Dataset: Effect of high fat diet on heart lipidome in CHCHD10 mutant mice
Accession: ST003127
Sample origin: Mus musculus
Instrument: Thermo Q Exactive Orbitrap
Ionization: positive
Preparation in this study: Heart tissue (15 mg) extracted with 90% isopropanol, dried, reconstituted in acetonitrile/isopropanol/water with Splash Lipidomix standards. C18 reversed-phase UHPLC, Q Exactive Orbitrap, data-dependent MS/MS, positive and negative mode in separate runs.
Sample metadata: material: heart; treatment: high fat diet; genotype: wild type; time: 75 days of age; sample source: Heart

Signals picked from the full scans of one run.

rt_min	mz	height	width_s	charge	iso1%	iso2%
22.59	806.5693	1.5e6	40	1	60	-
22.59	832.7006	1.4e6	18	1	51	-
22.59	782.5700	1.1e6	47	1	53	-
22.59	837.6130	9.8e5	14	-	-	-
22.59	808.5818	8.2e5	37	1	50	-
22.59	759.6343	7.2e5	28	-	-	-
22.59	838.6289	7.1e5	6	-	-	-
22.59	776.5566	5.8e5	6	-	-	-
22.59	794.5663	5.6e5	7	-	-	-
22.59	832.5823	3.4e5	10	-	-	-
22.59	785.5871	2.9e5	27	-	-	-
22.59	792.5896	2.8e5	14	-	-	-
22.61	599.5536	3.4e6	13	1	44	-
22.61	787.6663	2.6e6	27	-	-	-
22.61	851.4819	2.0e6	9	1	46	-
22.61	1054.2949	1.1e6	8	1	97	93
22.61	908.7331	6.1e5	9	1	64	-
22.61	762.5974	5.2e5	9	-	-	-
22.63	850.4983	2.2e6	17	-	-	-
22.63	902.8159	6.2e5	24	-	-	-
22.65	694.6333	4.9e6	12	1	51	-
22.65	337.2732	4.1e6	22	1	23	-
22.65	833.4714	3.5e6	13	1	47	-
22.65	617.5125	3.3e6	13	1	51	-
22.65	781.4576	2.0e6	8	1	45	-
22.65	1169.7388	1.4e6	12	1	88	-
22.65	782.6839	9.7e5	15	-	-	-
22.65	754.6510	9.6e5	9	-	-	-
22.65	659.5933	8.6e5	16	-	-	-
22.65	876.8008	6.9e5	21	-	-	-
22.65	1187.7501	6.1e5	10	1	88	-
22.65	1155.0962	4.7e5	12	-	-	-
22.65	711.6254	4.2e5	8	-	-	-
22.65	875.7896	3.8e5	14	-	-	-
22.65	798.6794	3.4e5	13	-	-	-
22.67	634.5405	2.7e6	16	1	45	-
22.67	808.7025	1.2e6	15	1	64	-
22.67	370.4040	1.1e6	8	1	12	-
22.67	636.5194	3.9e5	7	-	-	-
22.67	1035.8185	3.0e5	9	-	-	-
